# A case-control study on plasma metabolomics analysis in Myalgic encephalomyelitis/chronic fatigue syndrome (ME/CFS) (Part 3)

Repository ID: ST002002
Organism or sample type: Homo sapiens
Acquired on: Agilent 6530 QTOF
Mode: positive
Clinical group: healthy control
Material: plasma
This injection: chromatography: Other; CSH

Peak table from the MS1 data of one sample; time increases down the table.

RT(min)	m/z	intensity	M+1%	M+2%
5.65	938.612	3.0e3	-	-
5.65	747.594	2.5e3	-	-
5.66	734.608	1.1e4	-	-
5.66	798.608	8.2e3	-	-
5.66	1618.172	7.8e3	110	-
5.66	998.288	7.1e3	100	98
5.66	1213.872	4.2e3	85	-
5.66	560.951	3.2e3	-	-
5.66	906.603	3.0e3	-	-
5.66	1537.152	2.7e3	56	-
5.66	779.611	2.5e3	-	-
5.67	381.284	3.0e3	-	-
5.69	818.606	1.3e4	-	-
5.69	797.615	1.3e4	-	-
5.69	868.542	9.8e3	-	-
5.69	523.599	8.4e3	-	-
5.69	791.591	7.3e3	-	-
5.69	1230.856	5.7e3	112	-
5.69	1534.173	4.2e3	121	-
5.69	1611.148	4.2e3	-	-
5.69	1536.146	3.2e3	-	-
5.69	1260.337	3.2e3	-	-
5.69	1298.434	2.6e3	-	-
5.70	758.577	1.2e4	-	-
5.70	824.572	6.9e3	-	-
5.70	798.092	6.7e3	-	-
5.70	1652.133	6.4e3	114	106
5.70	521.890	3.2e3	-	-
5.70	1409.310	2.9e3	88	-
5.70	876.570	2.8e3	-	-
5.70	1417.316	2.7e3	151	-
5.70	1594.669	9.2e3	104	-
5.70	1583.186	7.8e3	129	-
5.70	1580.187	5.6e3	-	-
5.70	1655.126	4.0e3	-	-
5.70	780.590	3.9e3	-	-
5.71	1230.350	4.5e3	-	-
5.71	799.616	3.7e3	-	-
5.71	1623.645	3.7e3	103	-
5.71	805.580	2.6e3	-	-
5.71	927.513	2.4e3	60	-
5.71	1024.536	2.4e3	153	-
5.72	1308.468	6.6e3	76	35
5.72	1259.830	4.6e3	82	51
5.72	1203.381	4.4e3	-	-
5.72	138.126	4.0e3	-	-
5.72	1586.175	3.0e3	-	-
5.72	1203.876	2.5e3	-	-
5.72	1289.816	2.5e3	-	-
5.73	903.693	4.8e3	-	-
5.73	738.548	4.2e3	63	40
5.73	1585.675	4.0e3	-	-
5.73	1410.308	2.7e3	-	-
5.73	1656.123	2.5e3	-	-
5.73	242.122	2.4e3	-	-
5.74	1697.058	1.3e4	94	-
5.74	867.544	1.0e4	-	-
5.74	1578.157	4.8e3	-	-
5.74	869.544	4.8e3	-	-
5.74	924.498	4.8e3	64	80
5.74	1601.201	4.4e3	-	-
5.74	1504.151	4.2e3	101	-
5.74	1581.176	3.8e3	-	-
5.74	825.582	3.4e3	-	-
5.74	1531.203	3.4e3	70	-
5.74	850.584	3.0e3	-	-
5.74	867.043	2.9e3	-	-
5.74	159.030	2.8e3	-	-
5.75	839.637	4.6e3	52	-
5.75	352.247	3.2e3	-	-
5.75	518.886	2.7e3	-	-
5.75	1405.323	2.6e3	-	-
5.75	1504.164	4.4e3	95	56
5.75	924.013	3.4e3	-	-
5.75	848.621	2.8e3	-	-
5.75	1412.303	2.7e3	141	-
5.76	300.147	5.3e3	-	-
5.76	1561.192	5.2e3	50	-
5.76	772.609	4.1e3	-	-
5.76	1100.860	3.9e3	84	-
5.76	904.695	3.0e3	-	-
5.76	464.367	2.9e3	-	-
5.76	982.463	2.8e3	-	-
5.76	832.601	2.4e3	-	-
5.77	479.392	1.2e4	23	-
5.77	1288.411	7.7e3	83	78
5.77	791.556	6.1e3	-	-
5.77	413.267	4.1e3	-	-
5.77	803.664	2.6e3	-	-
5.78	606.972	3.3e3	-	-
5.78	138.120	2.9e3	-	-
5.78	283.264	2.7e3	-	-
5.78	560.948	2.5e3	-	-
5.79	658.539	7.5e3	-	-
5.79	228.208	7.0e3	-	-
5.79	776.602	6.1e3	36	-
5.79	258.099	4.0e3	-	-
5.79	678.603	4.0e3	-	-
5.79	242.123	3.6e3	-	-
5.79	302.145	3.4e3	-	-
5.79	663.483	3.4e3	-	-
5.79	592.950	2.8e3	-	-
5.79	1050.561	2.6e3	-	-
5.79	911.465	7.7e3	52	75
5.79	742.630	5.4e3	50	-
5.79	659.542	5.2e3	-	-
5.79	692.618	4.6e3	49	-
5.79	275.276	3.9e3	-	-
5.79	200.075	3.6e3	-	-
5.79	166.101	2.7e3	-	-
5.79	700.576	2.7e3	-	-
5.79	915.460	2.7e3	-	-
5.80	240.226	7.8e3	-	-
5.80	685.554	5.1e3	44	-
5.80	915.615	4.7e3	-	-
5.80	338.094	3.1e3	-	-
5.81	608.526	6.7e3	49	-
5.81	153.137	4.1e3	-	-
5.81	863.645	2.7e3	-	-
5.81	238.211	2.6e3	-	-
5.81	686.549	2.5e3	-	-
5.82	205.188	4.1e3	-	-
5.82	435.319	3.5e3	-	-
5.82	847.640	2.6e3	-	-
5.82	544.921	2.5e3	-	-
5.82	138.905	2.5e3	-	-
5.82	254.240	2.4e3	-	-
5.83	914.612	7.7e3	-	-
5.83	602.516	5.1e3	58	-
5.83	493.406	4.7e3	-	-
5.83	440.213	2.7e3	-	-
5.83	515.416	2.6e3	-	-
5.84	300.147	5.4e3	-	-
5.84	532.439	3.9e3	-	-
5.84	862.630	3.4e3	-	-
5.84	352.254	3.1e3	-	-
5.84	616.530	3.0e3	-	-
5.84	545.929	2.5e3	-	-
5.84	798.637	9.2e3	-	-
5.84	938.484	4.0e3	-	-
5.85	822.634	1.0e4	53	-
5.85	816.619	6.2e3	33	-
5.85	939.479	4.2e3	-	-
5.85	136.064	2.8e3	-	-
5.85	606.978	2.6e3	-	-
5.86	798.646	1.1e4	-	-
5.86	1598.202	5.8e3	119	64
5.86	995.440	2.6e3	46	-
5.86	918.569	2.4e3	-	-
5.87	870.668	1.2e4	79	-
5.87	187.059	9.5e3	-	-
5.87	1315.431	5.7e3	117	79
5.87	937.481	5.6e3	-	-
5.87	1586.206	3.3e3	100	83
5.87	540.530	3.0e3	-	-
5.87	272.264	2.8e3	-	-
5.87	166.104	2.7e3	-	-
5.87	1648.205	2.7e3	78	-
5.88	1556.182	3.1e3	109	-
5.88	1606.206	2.9e3	84	83
5.88	940.475	2.8e3	-	-
5.88	950.513	2.8e3	72	96
5.89	892.557	8.9e3	52	39
5.89	704.617	9.8e3	54	-
5.89	661.552	7.5e3	69	-
5.89	872.662	4.2e3	58	-
5.90	718.632	1.0e4	53	-
5.90	1314.426	8.0e3	-	-
5.90	791.551	7.1e3	-	-
5.90	690.603	4.2e3	49	-
5.90	559.949	4.1e3	56	-
5.90	214.091	3.3e3	-	-
5.90	733.505	3.2e3	-	-
5.90	239.151	2.7e3	-	-
5.91	824.619	6.9e3	56	25
5.91	676.577	3.6e3	63	-
5.92	639.496	7.3e3	54	-
5.92	300.287	4.7e3	-	-
5.93	694.499	2.6e3	-	-
5.94	731.492	7.5e3	56	-
5.94	783.501	5.6e3	-	-
5.94	1347.881	4.8e3	106	47
5.94	818.563	4.3e3	-	-
5.94	782.574	4.0e3	-	-
5.94	748.039	3.7e3	-	-
5.94	963.588	3.2e3	74	-
5.94	848.504	1.0e4	74	40
5.94	792.595	9.8e3	57	-
5.94	1236.961	8.4e3	87	42
5.94	784.526	5.1e3	-	-
5.94	136.067	2.6e3	-	-
5.95	206.091	2.9e3	-	-
5.97	166.100	3.0e3	-	-
5.98	269.250	2.9e3	-	-
5.99	798.631	1.1e4	28	-
5.99	1126.042	1.0e4	65	30
5.99	771.611	8.3e3	-	-
5.99	611.592	7.3e3	-	-
5.99	610.587	6.6e3	-	-
5.99	228.105	5.1e3	-	-
